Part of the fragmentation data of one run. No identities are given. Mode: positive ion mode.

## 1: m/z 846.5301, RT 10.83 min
846.525	100
844.599	4
844.467	5
843.576	10
842.578	16
807.982	6
801.468	4
789.539	5
773.428	9
729.471	4
713.458	7
568.345	5
427.991	5
279.157	4
261.126	5
233.188	9
227.124	4
177.114	4
174.132	6
171.058	4
162.994	5
130.082	5

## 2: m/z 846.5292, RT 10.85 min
846.530	100
844.580	5
843.562	10
842.574	28
841.537	5
841.460	5
808.001	7
774.429	6
773.422	6
713.451	12
595.321	6
553.806	4
421.264	5
419.222	9
416.494	5
315.109	5
235.192	8
229.137	4
199.088	5
171.071	5
160.983	4
89.059	5

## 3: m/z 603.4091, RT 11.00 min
603.417	100
589.502	20
471.407	18
447.275	22
419.225	16
403.228	16
351.259	16
322.245	19
321.244	21
278.214	30
277.209	54
233.191	60
219.134	24
213.143	16
177.114	30
172.133	26
165.088	39
139.073	23
133.086	70
121.063	20
111.086	16
89.059	61

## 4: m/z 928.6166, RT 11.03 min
928.619	100
789.426	9
758.486	12
698.634	11
632.380	9
609.490	10
589.475	10
573.251	9
351.254	15
329.242	9
321.935	8
278.235	11
277.213	16
225.961	8
218.173	8
199.125	10
193.119	8
177.112	15
145.068	10
139.073	9
133.088	20
121.094	8

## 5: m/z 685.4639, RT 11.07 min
685.462	83
683.401	20
682.481	7
682.431	5
668.455	11
667.458	20
625.386	7
599.388	8
598.378	42
597.377	100
569.331	5
567.363	6
515.302	8
391.236	6
373.235	13
369.266	6
359.261	6
354.289	10
353.285	31
317.211	20
175.116	6
148.935	6

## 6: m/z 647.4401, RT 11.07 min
647.444	100
615.474	13
547.411	21
545.388	23
537.352	17
535.315	20
523.387	12
359.246	31
341.233	30
321.238	17
285.221	14
279.161	25
278.225	13
277.204	23
269.089	12
233.211	13
177.112	36
175.096	13
133.084	77
117.078	13
99.074	15
89.061	21

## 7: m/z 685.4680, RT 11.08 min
685.470	56
683.409	18
682.524	11
682.481	10
598.385	46
597.374	100
567.362	10
399.308	8
376.230	7
374.231	8
373.233	15
353.287	11
317.207	17
317.118	7
303.156	9
283.118	8
220.123	6
208.102	6
193.146	9
180.142	7
109.097	7
101.093	8

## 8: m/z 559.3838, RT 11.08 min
559.382	100
557.375	32
539.854	18
522.389	11
521.392	31
499.792	14
447.260	39
313.271	19
301.719	14
277.212	42
249.106	15
233.191	42
227.128	40
209.125	11
177.113	16
165.087	18
159.114	12
147.084	13
133.086	35
120.081	11
90.061	11
89.059	17

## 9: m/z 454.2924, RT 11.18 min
452.302	27
451.365	25
451.301	100
425.206	39
398.346	26
396.239	25
389.715	29
389.194	25
357.158	28
321.251	22
284.827	24
282.181	29
278.220	29
271.151	35
242.843	23
232.124	49
210.113	61
177.110	39
166.088	38
165.088	27
121.065	59
89.058	30

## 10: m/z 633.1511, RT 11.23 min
633.148	100
447.124	11
446.119	11
373.094	20
372.099	14
371.102	19
361.018	12
357.063	30
356.065	16
355.069	15
302.058	11
301.058	13
299.059	23
297.090	16
287.004	13
286.027	11
285.014	12
226.045	13
225.062	10
225.041	16
224.064	12
223.061	9

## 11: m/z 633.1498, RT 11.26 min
633.147	100
630.348	21
617.380	16
565.222	14
447.121	29
430.074	14
373.130	13
373.095	22
372.073	11
344.998	12
333.277	13
301.078	14
299.086	13
299.061	18
287.007	36
285.004	15
284.026	11
239.141	13
227.044	22
225.049	11
224.058	12
223.064	20

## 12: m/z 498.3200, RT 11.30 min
496.320	36
495.316	100
495.262	8
489.812	10
486.860	9
452.224	10
437.240	10
433.739	15
430.765	13
252.168	7
243.157	15
221.141	18
199.118	7
188.106	8
184.882	11
177.111	15
165.102	7
156.070	8
133.081	14
124.080	10
113.136	13
89.063	8

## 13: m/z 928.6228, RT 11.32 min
928.625	100
926.386	10
924.008	15
911.612	10
758.451	10
757.469	17
713.449	11
598.922	10
568.302	18
464.235	9
452.784	9
401.923	11
383.115	10
361.267	12
352.901	10
278.230	14
226.996	9
178.992	10
177.120	16
177.104	10
133.083	16
87.044	12

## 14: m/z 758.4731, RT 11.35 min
758.475	100
755.526	6
754.523	10
686.372	3
523.275	2
479.238	2
435.218	2
419.227	3
332.178	2
287.133	2
279.227	2
277.219	2
277.168	2
259.116	2
177.114	2
171.061	3
115.040	2

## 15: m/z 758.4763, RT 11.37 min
758.472	100
756.411	2
755.512	3
754.524	9
685.377	4
556.295	2
523.262	2
507.288	2
391.182	2
367.296	2
317.873	2
315.180	2
288.145	2
287.141	2
278.215	3
271.147	2
243.115	2
232.092	2
199.089	2
177.118	2
173.043	2
121.068	2

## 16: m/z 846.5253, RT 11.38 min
846.523	100
844.482	5
843.582	10
842.574	11
808.013	4
774.424	5
717.770	4
714.438	7
713.444	5
567.322	5
544.830	5
463.247	4
419.233	4
419.171	4
341.118	4
331.170	8
319.932	4
278.222	4
246.104	4
215.091	4
203.183	4
185.082	4

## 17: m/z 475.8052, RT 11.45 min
475.811	48
473.322	54
465.315	51
464.848	43
459.282	55
408.752	67
407.211	58
400.236	48
327.206	67
326.222	59
277.218	73
277.135	45
246.140	43
243.152	88
234.196	61
219.121	40
177.111	43
166.094	79
137.133	44
133.087	54
121.061	52
89.060	100

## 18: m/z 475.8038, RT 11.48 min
475.808	22
467.284	33
464.810	21
459.270	26
411.222	47
409.238	19
408.748	49
348.746	21
337.172	21
303.136	27
295.687	19
233.190	33
203.067	20
196.130	22
184.897	19
166.087	34
165.087	20
133.084	93
121.071	19
93.073	18
89.059	100
87.040	19

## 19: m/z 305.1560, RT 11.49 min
305.161	100
262.961	5
248.079	11
245.098	6
220.925	5
219.941	4
219.875	10
166.986	4
91.050	8

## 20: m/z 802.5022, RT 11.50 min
802.502	100
799.624	2
799.555	10
798.543	10
781.518	2
669.444	2
480.758	2
463.249	3
420.216	2
413.258	2
375.200	3
359.209	3
303.147	4
287.148	5
277.222	2
271.151	3
259.116	2
243.115	2
199.094	5
192.112	2
155.068	3
133.083	3

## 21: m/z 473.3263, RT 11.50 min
473.331	14
471.329	35
467.299	40
459.275	23
451.229	17
411.232	32
359.201	63
277.215	27
270.154	17
260.165	13
254.135	15
253.138	13
233.188	18
228.131	18
203.118	14
190.161	15
183.096	18
177.112	35
165.088	24
133.086	100
121.069	17
89.058	16

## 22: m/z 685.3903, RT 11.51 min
685.396	100
683.534	6
683.395	24
654.875	6
654.808	5
653.113	5
557.321	5
531.045	5
528.792	6
363.233	5
360.985	7
339.290	8
338.274	5
331.176	6
321.222	7
319.059	6
313.934	7
261.854	6
232.084	5
205.065	7
161.131	7
89.055	7

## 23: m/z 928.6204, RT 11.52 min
928.619	100
849.277	9
816.513	6
757.471	19
698.518	7
683.388	7
669.365	9
642.639	6
601.007	6
321.244	8
318.905	6
277.218	12
261.708	6
239.072	7
233.191	19
175.094	13
174.010	6
165.086	6
163.110	13
147.078	8
133.085	17
90.069	10

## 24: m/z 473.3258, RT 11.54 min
471.330	20
464.801	16
417.250	70
412.233	16
411.226	19
408.745	42
361.192	72
359.262	15
359.204	84
278.227	16
277.212	16
250.068	16
249.065	44
234.189	15
233.181	16
221.132	21
210.122	26
177.109	19
166.088	16
133.083	100
121.061	18
113.134	20

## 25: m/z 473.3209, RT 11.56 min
473.318	60
471.327	22
459.286	20
417.253	35
410.248	11
409.249	12
362.195	40
361.192	100
360.205	14
359.201	19
305.127	37
277.215	11
249.071	19
243.150	10
233.193	11
209.117	12
177.117	14
165.092	20
147.080	18
133.083	10
121.065	23
89.059	23

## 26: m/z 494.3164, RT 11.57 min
494.316	100
489.315	2
486.840	2
475.329	2
474.323	5
421.222	4
382.203	2
381.184	2
306.130	2
243.114	3
171.062	2
133.084	4
89.059	4

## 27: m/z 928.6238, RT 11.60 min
928.619	100
911.599	6
788.789	5
757.474	12
748.018	7
669.661	5
599.267	5
486.301	5
329.038	6
309.185	5
277.215	6
245.141	5
234.186	6
233.197	7
177.123	7
150.066	13
149.085	5
147.102	8
140.058	6
135.080	5
105.065	6
89.061	7

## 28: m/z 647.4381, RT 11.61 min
647.444	100
640.949	14
602.024	13
581.381	15
536.315	14
535.594	13
495.337	12
464.678	12
288.152	12
284.177	11
277.211	30
271.177	12
233.191	32
205.108	13
185.128	14
184.883	11
175.096	21
147.079	12
144.075	12
133.088	38
131.008	13
89.062	37

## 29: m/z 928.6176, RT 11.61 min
928.621	100
911.591	15
841.516	11
779.502	9
770.389	13
758.458	10
499.164	11
343.026	10
337.098	15
329.227	11
287.142	8
284.814	10
279.166	11
278.225	12
277.208	8
177.133	10
166.093	8
165.097	11
147.096	13
147.082	10
133.087	27
119.089	11

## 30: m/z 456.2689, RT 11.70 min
456.271	100
454.297	7
453.792	19
451.233	15
445.776	8
435.224	8
397.201	8
389.206	8
362.240	7
326.203	7
321.249	7
278.220	8
257.135	6
244.847	8
233.192	7
232.123	7
188.095	6
176.011	7
165.088	6
133.081	7
113.128	9
89.057	13

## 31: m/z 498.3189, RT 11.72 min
498.314	10
496.341	16
496.311	19
495.379	8
495.319	100
494.317	11
489.313	16
487.344	10
486.823	19
433.742	15
433.239	7
431.266	11
369.240	7
277.205	12
269.158	8
239.158	8
233.188	23
188.104	11
144.080	8
133.084	8
121.062	13
114.134	6

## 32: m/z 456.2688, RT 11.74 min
456.269	100
453.780	8
453.209	12
451.230	8
445.275	35
389.217	18
388.827	9
381.211	11
367.907	10
332.177	8
326.199	8
303.230	14
282.252	9
277.216	15
276.156	11
243.156	8
243.125	11
233.141	9
178.122	9
177.114	9
166.082	8
133.087	17

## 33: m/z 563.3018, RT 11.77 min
563.302	100
561.380	5
560.378	10
555.343	3
552.869	4
536.277	3
535.296	5
517.248	3
507.280	3
462.230	3
461.227	5
448.215	4
447.214	10
436.266	4
435.254	10
433.204	4
421.236	3
419.226	6
405.208	6
353.226	3
277.218	4
233.191	3

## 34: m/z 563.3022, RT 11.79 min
563.306	100
561.384	18
560.381	20
555.347	9
536.302	7
535.328	9
534.320	6
497.305	7
462.237	8
461.237	7
448.251	8
447.220	13
436.263	11
435.252	12
434.254	6
433.204	11
420.219	6
354.203	6
277.208	9
254.146	9
180.921	7
177.107	12

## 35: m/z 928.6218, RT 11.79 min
928.622	100
926.645	18
926.490	7
913.614	7
911.623	9
911.573	6
802.527	6
758.484	9
757.461	32
687.032	6
295.051	6
278.218	6
277.209	19
261.232	6
244.126	8
234.192	7
233.194	22
177.135	7
177.115	12
133.084	21
121.065	6
89.059	11

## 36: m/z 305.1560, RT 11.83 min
305.158	100
224.089	6
212.236	6
195.089	8
162.914	7
161.129	11
91.053	9

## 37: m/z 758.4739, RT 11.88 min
758.474	100
755.506	3
754.521	9
737.494	2
629.484	1
531.401	2
524.280	2
435.217	2
419.227	3
347.165	1
303.140	2
278.220	3
259.120	1
243.126	2
155.071	1
133.088	2

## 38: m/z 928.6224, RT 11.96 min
928.617	100
926.667	9
924.036	12
913.606	10
911.591	15
801.476	8
760.504	8
760.409	8
758.474	23
757.470	76
736.520	8
628.939	8
475.044	8
454.979	9
277.217	20
277.079	9
234.212	10
233.191	14
216.914	8
165.089	10
133.082	10
89.058	16

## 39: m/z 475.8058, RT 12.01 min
475.804	85
467.795	87
464.805	43
460.276	34
459.277	84
407.186	33
397.245	35
326.208	47
320.999	32
283.173	61
277.216	69
277.188	32
254.138	46
239.140	40
233.186	71
188.095	40
177.115	81
166.083	38
133.083	76
121.064	100
119.052	55
89.060	90

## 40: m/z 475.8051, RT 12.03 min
475.812	59
472.321	51
467.281	100
459.276	84
408.754	91
349.246	44
337.718	49
327.211	41
314.669	41
283.178	41
277.219	80
265.173	39
235.116	44
221.138	42
188.116	39
178.115	52
144.082	41
133.085	68
121.055	44
113.129	46
91.065	47
89.059	70

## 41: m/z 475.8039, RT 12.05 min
475.801	58
468.159	23
467.288	48
459.282	36
433.914	22
420.233	19
411.727	19
411.224	56
409.239	19
361.236	23
281.154	28
277.212	37
254.145	39
233.191	62
232.131	25
220.128	19
213.042	21
210.118	25
199.132	20
155.096	26
144.078	20
133.084	100

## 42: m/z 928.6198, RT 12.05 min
928.620	100
924.019	11
911.611	12
759.473	11
758.473	18
757.461	30
735.443	5
626.387	5
544.164	6
405.263	8
334.241	5
327.201	6
277.219	11
234.165	6
233.185	6
193.927	6
182.092	5
154.125	6
151.073	5
133.087	12
122.067	6
89.061	20

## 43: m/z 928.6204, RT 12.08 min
928.620	100
836.832	8
797.507	7
759.500	12
758.517	14
757.470	30
669.395	8
626.387	14
463.263	10
318.202	8
277.212	17
262.092	9
233.187	26
227.190	7
217.086	8
215.090	12
184.885	11
169.042	14
147.089	8
135.028	8
133.082	10
89.058	21

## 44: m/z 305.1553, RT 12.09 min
305.159	100
303.145	14
303.063	6
289.120	6
266.190	4

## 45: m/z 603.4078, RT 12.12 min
587.538	27
530.275	34
492.288	52
491.283	40
309.195	40
278.230	31
277.216	72
265.168	29
263.146	30
253.902	31
239.143	31
233.192	84
193.114	45
184.892	33
177.106	51
165.089	100
159.092	27
144.095	28
133.085	83
131.069	30
89.058	50
81.067	38

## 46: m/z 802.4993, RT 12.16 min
802.500	100
800.524	3
800.244	2
799.545	6
799.464	3
798.536	10
673.492	2
669.419	3
567.298	4
552.323	2
551.298	3
441.299	2
376.201	2
375.195	3
287.132	2
271.151	4
243.123	4
233.192	3
232.092	2
215.088	2
184.068	2
148.999	2

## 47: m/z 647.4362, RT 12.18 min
647.441	76
645.473	100
645.398	15
644.384	29
574.297	17
519.398	63
508.758	18
427.312	18
365.272	16
353.238	18
333.214	21
321.253	36
283.168	15
276.146	21
233.197	28
221.133	18
184.893	15
177.108	46
165.095	24
137.087	16
133.091	41
89.061	35

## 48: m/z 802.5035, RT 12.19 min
802.500	100
800.557	3
799.546	5
798.554	10
729.418	3
669.413	4
581.381	2
567.293	2
551.315	2
464.269	2
463.256	3
435.221	2
375.192	3
331.173	2
303.138	3
288.147	2
243.123	2
215.085	3
199.096	3
185.156	2
133.082	2
89.060	2

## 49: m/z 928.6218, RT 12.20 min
928.627	100
924.237	6
911.581	8
802.536	6
801.508	11
758.476	29
757.475	56
647.521	8
483.821	9
452.738	6
399.022	7
357.938	7
277.217	17
247.208	7
233.195	7
231.173	8
223.159	6
177.112	7
175.099	8
167.950	6
133.085	9
89.057	21

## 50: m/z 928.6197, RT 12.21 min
928.623	100
925.008	9
911.650	9
759.490	21
758.973	7
758.475	21
757.468	48
669.437	7
625.389	14
521.658	10
501.796	6
454.752	7
305.239	7
277.220	11
233.196	22
204.985	6
177.114	6
147.078	9
118.071	7
105.059	8
87.045	12
85.104	6

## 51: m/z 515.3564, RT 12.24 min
515.350	50
511.310	19
509.842	20
509.343	24
508.852	17
452.782	30
404.235	15
365.263	15
293.199	17
278.216	20
277.213	49
254.136	14
233.185	25
232.128	16
221.141	15
209.122	31
177.108	31
171.032	13
165.093	46
133.085	100
121.063	23
89.058	77

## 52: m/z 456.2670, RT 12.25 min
456.271	100
454.260	7
451.227	5
445.763	7
408.176	5
407.197	6
389.239	11
389.212	12
371.238	6
363.175	7
347.161	6
337.167	6
303.234	6
290.164	6
271.160	5
270.142	8
232.142	7
216.089	8
210.117	13
184.892	8
166.088	6
147.081	8

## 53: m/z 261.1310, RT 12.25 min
261.132	100
259.112	5
254.895	6
143.009	6
90.975	10

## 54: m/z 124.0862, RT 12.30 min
124.086	100
124.029	9
123.094	24

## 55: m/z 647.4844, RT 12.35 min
647.483	100
645.382	4
644.374	6
644.342	2
581.375	4
519.380	3
509.442	4
509.417	4
508.401	6
491.280	2
434.255	3
391.249	8
336.207	4
335.220	4
314.277	4
259.204	3
233.185	5
165.091	3
162.995	3
133.084	3
113.137	3
83.087	3

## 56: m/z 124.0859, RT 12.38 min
124.314	5
124.086	100
123.986	8
123.960	10

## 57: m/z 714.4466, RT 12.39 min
714.448	100
711.497	4
710.487	2
641.349	3
479.249	4
391.204	2
375.197	3
287.153	2
271.152	2
243.121	2
215.084	2
199.091	4

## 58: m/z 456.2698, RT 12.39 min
456.268	100
450.277	8
445.293	9
445.262	7
408.209	13
390.221	13
389.716	14
389.221	17
389.071	7
377.209	7
327.708	9
326.211	10
304.186	9
278.180	7
260.171	8
190.899	8
179.068	6
166.091	12
165.078	15
137.059	6
133.087	17
89.062	10

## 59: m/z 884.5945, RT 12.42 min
884.594	100
867.579	8
714.494	4
714.448	11
713.442	20
655.343	6
567.288	6
463.254	6
321.242	5
278.224	6
277.216	18
259.203	4
234.192	5
233.189	16
221.133	5
177.114	11
165.089	5
147.091	4
133.085	18
121.063	6
113.055	4
89.060	21

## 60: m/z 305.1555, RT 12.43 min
305.156	100
288.108	4
212.243	6
172.088	6

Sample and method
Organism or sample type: Citrus sinensis
Acquired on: maXis 4G
Material: leaf
Extract: ethanol (100%)
Study: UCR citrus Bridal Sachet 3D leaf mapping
